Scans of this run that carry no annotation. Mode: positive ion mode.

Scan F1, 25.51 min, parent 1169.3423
    m/z (Th)    rel. int.
   1151.0758          999
   1151.8729          608
   1108.9609          391
   1081.8020          372
   1122.9757          295
   1126.0710          265
    835.6415          261
   1137.0381          239
   1111.9568          214
   1106.7278          188
   1110.9216          171
   1125.2135          153
   1123.9325          153
   1109.8647          145
    834.8134          136
   1084.7185          135
   1036.7000          135
   1119.0372          133
    842.8462          132
    906.8734          125
    774.7784          118
    999.0854          115
   1037.7825          108
   1094.9833          107
    925.9487          103
    397.2821          100
   1083.7893          100
    671.7067           93

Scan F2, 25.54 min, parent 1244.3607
    m/z (Th)    rel. int.
   1226.8060          999
   1227.7799          603
   1187.1617          436
   1208.9825          190
   1101.6224          174
   1185.1307          160
   1207.8785          145
   1212.9004          131
   1067.4521          124
   1204.2839          123
    900.0563          121
    973.2196          111
   1115.4330          109
    389.1440          104
   1024.8563          103
    864.6250           99
   1043.3672           97
   1197.2302           95
    821.6133           93
   1184.4468           93
   1129.8212           90
   1170.9459           90
   1186.0096           89
    742.5092           88
    683.0194           86
   1111.7024           84
   1097.5505           77
    856.9017           72

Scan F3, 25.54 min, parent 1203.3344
    m/z (Th)    rel. int.
    281.0510          999
    221.0847          872
    341.0183          771
    355.0706          638
    149.0450          521
    225.0433          490
    299.0615          400
    207.0325          399
    147.0658          354
    285.0097          348
    359.0286          312
    342.0180          302
    356.0702          278
    266.9991          256
    415.0368          236
    282.0514          234
    239.0948          217
    400.9832          191
    222.0847          176
    326.9664          144
    429.0906          125
    360.0301          121
    416.0381          119
    286.0083          111
    344.9765          100
    300.0610           83
    226.0433           76
    267.9983           63

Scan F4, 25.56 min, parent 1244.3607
    m/z (Th)    rel. int.
   1225.8785          999
   1226.9469          832
   1207.0300          277
   1209.1400          215
   1200.0468          150
   1163.1230          136
   1128.6445          133
   1183.9803          128
   1137.9203          127
    814.4575          126
    885.7102          118
   1157.1588          117
   1198.2821          114
    710.2263          113
   1200.9071          112
   1159.5645          102
   1186.1012          102
   1203.1482          101
   1019.8603           98
   1185.3258           97
    964.8310           95
    861.5506           94
   1217.9562           94
   1125.9690           92
   1210.2352           91
    826.0064           85
   1061.8618           83
    604.6052           77

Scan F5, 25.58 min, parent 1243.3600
    m/z (Th)    rel. int.
   1224.9337          999
   1225.9043          687
   1211.1725          378
   1182.9785          351
   1158.1554          250
   1168.9369          229
   1184.1368          224
    799.5921          214
   1207.4135          196
   1198.8007          176
   1082.9336          173
    659.7538          170
   1069.3096          150
   1111.8516          137
   1166.3583          120
   1164.3474          113
   1213.5392          110
   1179.0511          106
   1147.7025          100
    984.9824           98
   1186.1127           96
   1190.2892           93
   1010.6794           92
   1011.9302           92
   1111.0922           91
   1057.6071           84
   1110.3712           82
    910.0407           77

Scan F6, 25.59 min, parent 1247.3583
    m/z (Th)    rel. int.
   1203.7311          999
   1072.1432          943
   1115.2015          768
    763.5020          753
    682.5617          737
    930.7515          699
   1046.8899          668
   1031.6820          640
    991.3989          620
   1130.5505          583
   1158.9612          567
   1189.0543          549
    957.7976          548
   1201.8522          521
    622.6028          492
   1187.8970          488
    915.7220          486
   1194.0587          470
    718.6259          470
    433.4098          466
    429.4380          448
    933.7513          440
    900.6405          435
    845.7870          424
   1162.3215          418
   1085.0532          402
   1229.9763          375
   1213.7137          340

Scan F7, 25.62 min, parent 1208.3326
    m/z (Th)    rel. int.
    431.0404          999
    430.1023          911
    357.0446          769
    355.9724          723
    358.0531          717
    432.0731          715
    433.1225          625
    506.1207          567
    283.0631          541
    355.0580          534
    342.9428          511
    281.0508          496
    505.0731          494
    429.1371          453
    507.0143          401
    342.0024          396
    341.0151          318
    344.9129          314
    359.0778          294
    326.9035          273
    504.1678          263
   1190.9065          257
    282.0312          235
    328.9544          209
    360.0718          171
    344.0523          168
    267.0175          167
    508.1432          158

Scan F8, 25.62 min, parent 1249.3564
    m/z (Th)    rel. int.
   1231.1599          999
   1232.0040          624
   1163.5884          490
    970.7321          455
   1192.1692          358
   1212.9081          347
    476.5015          347
   1162.5109          298
   1069.7673          290
   1164.6477          273
   1210.7847          268
   1203.8871          265
   1154.7264          262
    965.6602          261
   1207.0527          252
   1226.6418          247
    966.6371          204
   1233.2614          204
    517.1499          203
   1189.3021          202
   1186.7598          193
   1217.1688          190
    978.9789          184
    905.6495          181
    971.3848          161
   1217.8119          157
   1105.0593          155
   1161.0242          151

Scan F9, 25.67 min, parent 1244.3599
    m/z (Th)    rel. int.
   1207.9042          999
   1186.1213          934
   1227.1875          916
   1159.3904          656
    821.5544          598
   1227.9283          597
    967.5610          574
    656.5546          551
   1085.8888          537
   1184.7061          447
    862.5565          423
   1019.2349          408
   1170.8638          396
   1202.0913          367
    917.8803          357
   1228.6201          356
   1204.2598          345
   1210.8804          341
    944.4050          295
   1202.9120          271
   1208.9581          266
    371.3296          251
    828.1166          247
   1114.9618          245
   1122.4771          236
    928.8790          235
    465.1547          221
    851.2064          219

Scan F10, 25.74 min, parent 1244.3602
    m/z (Th)    rel. int.
   1225.9264          999
   1226.7976          878
   1185.2551          362
   1134.8138          266
   1042.0963          250
   1159.2162          237
    899.7365          218
   1188.0690          211
   1214.0532          203
   1080.0280          182
   1153.5842          182
   1112.7910          169
   1174.1404          167
   1036.9331          141
    709.7678          135
    912.6946          132
   1111.9535          126
    862.8765          122
    913.7755          111
   1202.7515          111
   1208.7474          111
   1199.9463          106
    895.6088          104
   1223.7897          103
    967.8882          102
   1183.1216           93
    932.7801           93
    896.7709           88

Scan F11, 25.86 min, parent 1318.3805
    m/z (Th)    rel. int.
   1301.0532          999
   1301.9281          500
   1257.6606          462
   1258.6569          419
   1283.0587          300
   1273.2179          298
   1260.1982          271
   1260.8651          264
    619.2858          242
    998.9596          235
    765.6169          218
   1289.6300          213
   1234.9479          210
   1283.9930          207
   1208.1111          199
   1008.9537          184
   1191.1262          183
   1133.2686          182
   1234.0708          180
   1044.8209          178
   1131.0472          173
   1286.2114          173
   1047.2051          173
   1231.1555          168
    984.5118          168
   1291.6569          167
   1263.1406          161
   1277.9830          159

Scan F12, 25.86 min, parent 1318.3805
    m/z (Th)    rel. int.
   1300.0746          999
   1257.7664          533
   1256.0856          416
   1282.0463          379
   1127.8823          297
   1186.7091          296
   1261.2693          289
   1268.7848          281
   1273.5541          278
   1278.2673          256
    871.5571          252
   1279.2616          241
   1284.1045          228
   1246.3794          221
   1260.4294          214
   1232.3932          210
   1216.1588          203
   1020.0759          183
    991.7709          171
   1259.0957          169
   1188.1956          166
    948.0139          164
   1258.3849          162
   1044.2950          158
    957.9548          158
   1104.4091          148
   1118.1063          146
   1005.5566          137

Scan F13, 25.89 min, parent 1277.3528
    m/z (Th)    rel. int.
    281.0513          999
    221.0851          933
    341.0182          701
    149.0452          572
    355.0701          534
    207.0325          455
    225.0434          455
    299.0620          382
    285.0099          340
    147.0659          329
    359.0302          297
    266.9991          284
    282.0511          246
    239.0945          236
    342.0158          209
    356.0729          203
    415.0375          197
    400.9832          190
    222.0858          145
    326.9652          132
    360.0298          115
    429.0899          108
    327.9681          106
    226.0454          104
    209.0112           97
    344.9747           89
    300.0612           88
    295.1024           72

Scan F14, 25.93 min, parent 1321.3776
    m/z (Th)    rel. int.
   1303.1331          999
   1275.9875          638
    298.2960          464
   1291.5706          407
   1258.1155          395
    644.3636          389
   1103.1084          378
   1235.9651          365
   1263.0464          360
   1280.0621          339
    634.5220          330
    953.9182          300
    986.7553          299
    791.4410          278
    419.0922          241
   1282.9620          203
    994.9910          198
    824.5320          174
   1208.9753          173
    979.6966          104
   1261.1993           94

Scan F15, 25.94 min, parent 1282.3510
    m/z (Th)    rel. int.
    356.9592          999
    430.9999          944
    354.9353          705
    355.9492          554
    342.9603          513
    432.0024          475
    358.0479          450
    429.0280          449
    281.0090          417
    505.0909          376
    429.9614          372
    282.9185          358
    506.1909          311
    359.0328          284
    341.9694          278
    433.0220          278
    340.9580          271
    344.0916          251
    281.9686          248
    507.1226          238
    284.0335          182
    325.9321          162
    299.0172          153
   1249.1698          149
    504.2145          145
    328.9502          138
    327.9944          126
    433.9729          124

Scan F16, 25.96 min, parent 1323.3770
    m/z (Th)    rel. int.
   1305.1652          999
   1235.1895          481
   1123.0995          405
   1279.1534          333
   1306.0154          328
   1263.3120          304
    744.6277          255
   1240.6133          241
   1293.3042          240
    923.9449          232
    955.9831          230
   1280.1992          229
   1281.1403          223
   1290.7417          214
   1262.4658          212
   1236.0457          190
   1131.9771          185
   1107.5619          178
    355.1329          172
    701.7261          167
    839.7938          167
    942.6994          159
   1223.0573          157
   1023.4214          154
   1269.1310          151
   1069.9435          150
   1288.0345          149
    962.5797          147

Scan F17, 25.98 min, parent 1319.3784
    m/z (Th)    rel. int.
   1301.2108          999
    867.0065          756
   1004.7327          572
    584.4225          392
   1267.5594          358
   1135.6997          358
   1014.9485          349
    942.0843          226
   1230.1230          224
   1216.0574          216
   1291.0922          204
    577.2652          188
   1235.0632          164
   1231.4661          158
   1259.6438          102
   1302.5150           93

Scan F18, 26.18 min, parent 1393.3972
    m/z (Th)    rel. int.
   1374.5050          999
   1375.5928          930
   1376.3298          530
   1362.1917          281
   1108.7689          257
   1344.6495          256
   1119.0532          240
   1229.9293          195
   1140.0946          192
   1289.4493          189
   1241.2783          185
   1331.0261          176
   1341.8329          173
   1217.0261          166
   1358.1660          164
    992.3403          153
   1345.6290          148
   1066.9263          129
   1357.4834          128
   1124.8571          127
   1333.4706          125
   1147.2965          121
   1011.3140          121
   1159.9363          114
    973.7191          112
    905.8314          101
   1288.3606           93
   1058.7710           91

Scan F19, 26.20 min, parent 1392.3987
    m/z (Th)    rel. int.
   1332.1632          999
   1373.8845          555
   1288.2544          407
   1329.2438          375
   1307.1055          371
   1358.0161          351
   1235.1957          304
    748.8379          295
   1303.6327          290
   1290.5250          284
   1215.9231          267
   1026.8436          261
   1257.7123          261
    513.2423          250
   1375.7634          236
   1324.6541          228
   1330.5316          222
    405.1470          184
   1245.9919          165
    951.5133          155
   1009.5115          154
   1372.9755          151
   1292.0259          144
   1304.2347          143
    983.6377          140
   1314.1340          138
    523.4475          135
    620.3060          130

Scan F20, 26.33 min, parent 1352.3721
    m/z (Th)    rel. int.
    355.1324          999
    429.0076          820
    430.0703          690
    340.9308          577
    356.1916          481
    280.9891          423
    503.0849          411
    504.1468          397
    431.0846          395
    357.1434          309
    324.9666          261
    505.0770          250
    326.9996          150
    577.1559          125
    326.0057          118
    342.0092          118
    369.1863          115
    415.9482          115
    414.8844          108
   1238.0216          102
   1333.9910           90
    283.0222           90
   1319.1245           90
    342.9522           82
   1162.4863           75
   1095.7654           62
   1291.9644           61
    976.6297           59

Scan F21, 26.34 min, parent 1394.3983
    m/z (Th)    rel. int.
   1376.1143          999
   1377.2047          488
   1334.1904          454
   1375.0896          393
   1349.0903          326
   1350.8619          314
   1356.9540          229
   1294.0907          228
    938.0006          196
   1206.1622          193
   1358.1572          190
   1065.8583          187
    671.2985          182
   1067.7754          181
   1328.0449          176
   1247.0599          171
    383.1916          168
   1258.4441          166
   1122.0984          151
    715.6445          149
   1115.6858          138
    867.7626          138
   1038.9302          136
   1330.7870          131
   1363.6791          131
   1281.2050          130
   1338.3795          130
   1362.1860          122

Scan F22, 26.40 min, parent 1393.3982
    m/z (Th)    rel. int.
   1375.0619          999
   1375.8815          931
   1334.0461          411
   1333.1725          387
   1335.3915          313
   1332.5315          305
   1153.9729          257
   1305.8403          249
   1304.0677          244
   1348.7905          233
   1385.3291          224
   1330.1619          217
   1349.8972          198
    854.5186          189
   1377.1862          183
   1344.3104          175
   1094.1154          171
   1327.6616          165
   1230.9924          162
   1358.1295          162
   1357.0795          158
   1279.2317          154
   1093.1455          153
   1351.3640          152
   1262.8265          152
    838.7393          147
   1005.0790          144
   1371.5680          137

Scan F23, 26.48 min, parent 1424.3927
    m/z (Th)    rel. int.
    428.9782          999
    354.9965          776
    341.0156          473
    502.9810          389
    324.9239          187
    414.9739           99
    326.9374           71
    369.0996           53

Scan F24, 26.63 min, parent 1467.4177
    m/z (Th)    rel. int.
   1449.0763          999
   1451.0970          421
   1408.1935          241
   1405.1702          223
   1275.2136          219
    874.4512          209
   1418.4702          190
    827.7059          154
    972.7185          152
   1423.1019          143
   1026.8604          139
   1393.2310          138
   1415.7426          131
   1305.0604          125
   1265.0521          123
   1337.3914          119
    741.4938          119
    880.9663          119
    608.5436          107
   1267.2269          102
   1158.1445          100
   1003.9569           97
   1379.6289           89
    890.3766           86
    581.2809           75
   1271.3899           71
   1400.7063           70
   1209.1368           64

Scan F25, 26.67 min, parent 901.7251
    m/z (Th)    rel. int.
    621.4686          999
    623.4475          360
    619.4832          346
    599.4905           96
    883.7169           79
    622.4418           66
    601.5118           59
    884.7037           40

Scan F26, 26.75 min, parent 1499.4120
    m/z (Th)    rel. int.
    428.9892          999
    354.9615          721
    340.9005          523
    503.0482          426
    429.9942          354
    576.9448          199
   1466.1740          188
   1465.4929          169
   1457.6785          148
   1480.8783          110
   1021.3926           95
    341.8225           94
   1450.9786           84
    414.9819           77
   1244.0629           75
    724.0863           67
   1022.5111           65
   1186.1448           64
   1448.7377           60
   1242.6000           57
    651.1969           57
   1436.9363           53
   1455.3153           53
    326.8975           51
    504.0626           50
    401.2104           45
   1031.6257           44
    326.1818           42

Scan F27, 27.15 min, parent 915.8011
    m/z (Th)    rel. int.
    897.8080          999
    855.5920          679
    898.8077          670
    896.8699          366
    575.4708          285
    883.9377          168
    786.4716          164
    827.8036          140
    645.5518          138
    856.8423          137
    785.4324          127
    599.4842          124
    906.9807          116
    872.8367          115
    709.4511          112
    815.7963          110
    879.9412           99
    869.8938           97
    635.4523           91
    604.6603           89
    634.4980           84
    578.5849           83
    853.8401           80
    807.5422           78
    857.8004           77
    611.7869           76
    690.6570           76
    677.4012           74

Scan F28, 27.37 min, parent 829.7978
    m/z (Th)    rel. int.
    570.5476          999
    523.4728          454
    225.2217          108
     95.0855           69
    272.2969           68

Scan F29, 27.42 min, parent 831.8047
    m/z (Th)    rel. int.
    572.4770          999
    571.5359          862
    525.4119          347
    524.4316          337
    570.5463          247
    523.4449          117
    814.6500           87
    575.4257           43

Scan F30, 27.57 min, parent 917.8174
    m/z (Th)    rel. int.
    899.7796          999
    900.7316          380
    898.7295          358
    859.7319          241
    857.5145          232
    843.4775          152
    647.7005          107
    842.6100           98
    576.5490           98
    856.7179           96
    493.5161           96
    639.5635           95
    612.5464           94
    830.6482           90
    829.5222           88
    787.7205           86
    743.9786           82
    601.4636           80
    887.6453           76
    309.3474           72
    884.4651           72
    883.3913           72
    827.6346           71
    237.1775           68
    831.6540           68
    871.9321           68
    577.6921           68
    828.5452           66

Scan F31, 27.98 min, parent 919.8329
    m/z (Th)    rel. int.
    901.8152          999
    900.9285          371
    902.7957          257
    859.5505          234
    861.8260          213
    577.5539          195
    845.5906          131
    831.9854          128
    773.9193          124
    623.5341          121
    311.2650          118
    789.3758          111
    843.9450          104
    603.3779           98
    581.4180           89
    525.2383           88
    884.7939           82
    509.2599           82
    857.7538           78
    667.5417           77
    551.1321           70
    483.4726           66
    883.0669           65
    495.0803           64
    771.5968           63
    872.7020           62
    683.2382           60
    716.0572           60

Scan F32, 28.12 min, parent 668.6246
    m/z (Th)    rel. int.
    370.3090          999
    371.2789          748
    369.3344          571
    668.6342          170
    651.5503          112
    650.5601           92

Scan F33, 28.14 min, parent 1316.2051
    m/z (Th)    rel. int.
   1298.0055          999
   1298.9614          294
   1169.3652          140
   1059.7240          110
   1226.7166          107
   1280.5276          100
   1225.7485           98
   1272.3616           97
   1256.1039           87
   1281.4172           85
   1275.3582           75
   1259.0743           71
   1287.7941           68
   1238.1635           65
   1271.0812           65
   1278.2849           63
   1206.1169           56
   1266.6882           51
   1211.0663           50
   1196.0309           49
   1303.1251           48
   1268.3337           47
    953.0023           46
   1170.1844           46
   1229.2345           44
   1228.5485           42

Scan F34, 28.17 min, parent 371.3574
    m/z (Th)    rel. int.
    244.2504          999
    260.2528          768
    258.2680          603
    288.2944          585
    274.2847          580
    243.2455          572
    216.1970          445
    162.1415          404
    259.2559          401
    190.1596          399
    161.1198          391
    189.2363          385
    230.1985          375
    204.1777          371
    234.2094          356
    135.0421          351
    245.2588          336
    147.0559          330
    215.1478          317
    314.3188          296
    136.0214          292
    248.2580          273
    220.2681          271
    149.0591          267
    176.1290          255
    203.1954          251
    273.3148          248
    261.3140          237

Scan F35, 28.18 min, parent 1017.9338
    m/z (Th)    rel. int.
    369.2769          999
    649.5367          539
    647.5346          248
    493.3964           76
    565.4738           65
   1017.9408           41

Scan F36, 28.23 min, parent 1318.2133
    m/z (Th)    rel. int.
   1300.1320          999
   1301.0101          327
   1281.8904          240
   1298.5930          204
   1268.0806          193
   1258.1335          191
   1230.4481          164
   1272.2505          158
   1256.2145          156
   1299.3225          145
    945.6415          137
   1272.9482          117
   1226.1521          115
   1188.0607          105
   1266.9081          100
   1259.1650          100
   1160.1082           95
   1274.1785           94
   1309.1053           93
   1275.7568           89
    894.9838           89
   1143.3258           88
   1276.4041           85
   1231.1960           73
    693.4053           72
   1260.7965           71
   1177.2240           69
    962.2698           63

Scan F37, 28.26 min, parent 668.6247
    m/z (Th)    rel. int.
    370.3226          999
    371.3903          645
    369.3173          432
    650.5253           64
    651.5700           55

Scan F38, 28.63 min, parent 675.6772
    m/z (Th)    rel. int.
    306.2541          999
    305.1490          723
    657.5121          355
    307.1992          274
    658.3731          121
    369.3082           93
    619.1262           88
    643.2733           69
    615.2866           52
    370.3178           44
    617.3980           41

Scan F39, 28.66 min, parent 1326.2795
    m/z (Th)    rel. int.
   1309.2144          999
   1266.5688          516
   1265.0618          485
   1292.2792          361
   1269.1731          337
   1292.9805          319
   1308.2998          277
   1287.8805          271
   1121.0609          238
   1289.0646          235
   1295.3435          205
    848.5433          201
   1296.4060          197
   1121.8967          191
   1267.6135          190
   1291.3015          175
   1252.9738          174
   1290.1051          165
   1215.2028          152
   1251.2684          148
    565.1949          147
   1079.9705          143
   1280.2312          141
    790.0511          138
   1282.8339          136
   1261.5413          134
   1230.1113          125
   1278.4952          122

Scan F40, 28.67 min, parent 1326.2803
    m/z (Th)    rel. int.
   1308.2323          999
   1266.2350          565
   1309.2179          418
   1295.9972          403
   1291.0376          364
   1307.2234          329
   1318.2009          300
   1286.2578          298
   1193.1000          256
   1224.1830          235
    795.9969          228
   1280.3014          205
   1276.0962          200
   1285.3987          184
   1306.2671          172
    984.7219          172
   1250.5398          168
   1323.9781          162
   1263.6384          159
   1317.5907          157
   1163.0645          156
   1315.8510          153
   1191.9725          152
   1176.3604          147
    990.2294          145
   1123.2078          131
   1270.9608          118
    923.8843          116

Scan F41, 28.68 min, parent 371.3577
    m/z (Th)    rel. int.
    244.1489          999
    260.1685          746
    288.2050          615
    258.1783          614
    274.1697          561
    243.1349          497
    216.0963          461
    161.0384          402
    230.1160          383
    259.1725          353
    162.0427          343
    134.9976          334
    204.1045          326
    190.1008          318
    234.1327          317
    314.2218          312
    189.0984          304
    203.0901          300
    146.9996          297
    215.1036          274
    148.0078          267
    257.1778          257
    149.0416          253
    176.0643          241
    220.1285          235
    175.0171          235
    233.1599          227
    248.1656          226

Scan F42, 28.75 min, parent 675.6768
    m/z (Th)    rel. int.
    306.3095          999
    305.2152          785
    369.3645          525
    307.2299          402
    657.4610          185
    619.3755          116
    658.5316           97
    617.6207           67
    615.5811           63
    614.8894           54
    639.4371           43

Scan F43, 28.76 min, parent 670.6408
    m/z (Th)    rel. int.
    652.4352          999
    303.1935          900
    653.5176          821
    612.5314          415
    371.4247          361
    370.3551          332
    369.3789          233
    555.4785          186
    583.3876          161
    636.1375          149
    642.2612          146
    610.4036          144
    414.2116          133
    606.2499           98
    634.7016           92
    628.5701           88
    582.2852           86
    444.4563           86
    597.4907           83
    626.5162           79
    201.1151           77
    625.5571           76
    618.3785           76
    471.2784           71
    384.1866           70
    500.2531           66
    483.2932           65
    236.0723           65

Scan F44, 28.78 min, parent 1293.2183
    m/z (Th)    rel. int.
   1275.1627          999
   1233.1439          350
   1041.6758          345
   1276.1541          234
   1205.2751          226
   1274.2291          209
   1237.7791          173
   1250.1997          129
   1257.1354          126
   1261.1433          115
   1231.1572          113
   1081.7256          102
   1039.7408           95
   1247.2208           92
   1249.1663           91
   1179.0901           87
   1191.0234           84
   1204.2140           81
    966.3845           80
   1248.4578           72
   1229.3187           71
   1109.6887           69
   1095.9974           66
   1258.3621           63
   1219.1584           61
   1234.0425           60
   1246.4744           60
   1245.2185           56

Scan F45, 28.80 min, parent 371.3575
    m/z (Th)    rel. int.
    244.2098          999
    260.2333          640
    274.2622          563
    288.2630          543
    258.2137          511
    234.1956          451
    190.1418          429
    243.1964          423
    162.0968          419
    216.1433          418
    245.1916          397
    204.1496          381
    259.2341          376
    135.0363          350
    161.1629          328
    289.2581          328
    261.2267          315
    230.1640          305
    275.2629          298
    149.0747          288
    176.1218          282
    220.2101          274
    147.0576          265
    205.1260          264
    248.2379          261
    136.0363          255
    148.0776          255
    189.1441          252

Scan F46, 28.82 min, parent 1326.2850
    m/z (Th)    rel. int.
   1308.0646          999
   1309.1996          479
   1268.2849          287
   1267.6104          285
   1296.0972          242
   1294.0516          233
   1266.1519          229
   1268.9634          194
   1280.1412          192
   1238.2380          182
   1209.9747          180
   1292.0184          168
   1216.4376          156
   1284.9478          135
   1288.5990          130
   1196.5922          125
   1193.2383          124
   1227.6956          119
    783.3121          106
    799.7817          105
   1209.2408          104
   1293.1920          104
   1275.0989          101
    873.1031          100
   1264.4246           97
   1195.9580           93
    719.5488           92
   1265.2012           92

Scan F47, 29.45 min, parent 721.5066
    m/z (Th)    rel. int.
    703.6524          999
    702.7909          502
    663.3881          392
    704.5717          288
    661.7450          220
    689.3857          126
    660.9454          125
    633.5134          112
    686.9161          107
    634.5618          104
    591.3446          104
    629.5408          100
    694.7693           91
    677.4667           81
    647.6449           81
    475.2232           80
    665.0456           79
    675.5579           78
    645.4686           74
    343.1399           70
    533.3491           70
    646.5453           69
    607.0439           68
    491.5434           67
    311.0081           62
    632.6179           60
    535.3515           58
    489.2571           55

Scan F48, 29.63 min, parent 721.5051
    m/z (Th)    rel. int.
    703.6821          999
    702.7491          487
    663.3972          403
    661.5156          338
    704.6018          270
    633.3976          188
    685.6942          119
    687.4422          117
    659.5632          113
    660.6767          112
    647.4759          107
    575.2003          100
    549.4228           94
    595.3288           92
    591.3607           91
    590.5607           87
    645.4772           86
    561.0367           83
    373.1603           81
    353.3698           80
    531.3655           80
    546.6796           75
    635.8980           75
    267.0231           73
    643.4662           73
    414.8530           70
    675.4728           68
    343.2000           68

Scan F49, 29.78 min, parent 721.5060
    m/z (Th)    rel. int.
    721.5056          999
    703.5701          613
    702.6517          326
    704.4658          257
    661.3100          231
    663.5312          228
    591.3652          160
    633.4681          133
    685.4941          118
    675.5920          101
    662.5816          101
    689.2151           91
    647.3780           87
    645.0794           76
    477.2166           70
    515.2847           69
    597.4530           68
    686.5295           65
    593.2219           63
    660.3746           62
    533.4366           59
    577.3260           53
    562.5715           50
    619.1216           49
    607.5050           45
    609.1073           45
    419.2153           42
    285.1703           42

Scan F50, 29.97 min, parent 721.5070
    m/z (Th)    rel. int.
    703.7001          999
    702.6775          342
    663.2443          292
    661.5374          265
    704.7299          161
    633.2108          147
    591.2390          126
    685.7134          120
    660.6530          111
    647.4529          101
    687.5630          100
    594.4655           94
    590.4157           91
    393.2996           84
    429.3692           84
    459.2352           81
    677.5908           80
    645.4321           76
    206.8151           76
    631.7496           75
    678.5984           74
    531.2249           73
    575.5506           73
    693.7487           71
    665.1461           70
    387.2381           70
    425.2394           69
    643.5821           68

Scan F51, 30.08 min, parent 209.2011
    m/z (Th)    rel. int.
    191.0714          999
    148.9509          635
    167.1452          348
    139.1523          284
    192.0164          163
    152.1714          130
    153.1027          123
    163.1370           97
    113.0638           92
    177.1229           85
    181.2292           77
    151.0279           69
    137.0806           64
    110.0928           61
    168.0312           57
    134.9435           56
     99.0287           53
    124.1470           50
    121.1018           47

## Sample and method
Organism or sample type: Homo sapiens
Mass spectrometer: LTQ Velos ETD
Method: LC-MS/MS lipidomics positive mode
Material: blood plasma
Clinical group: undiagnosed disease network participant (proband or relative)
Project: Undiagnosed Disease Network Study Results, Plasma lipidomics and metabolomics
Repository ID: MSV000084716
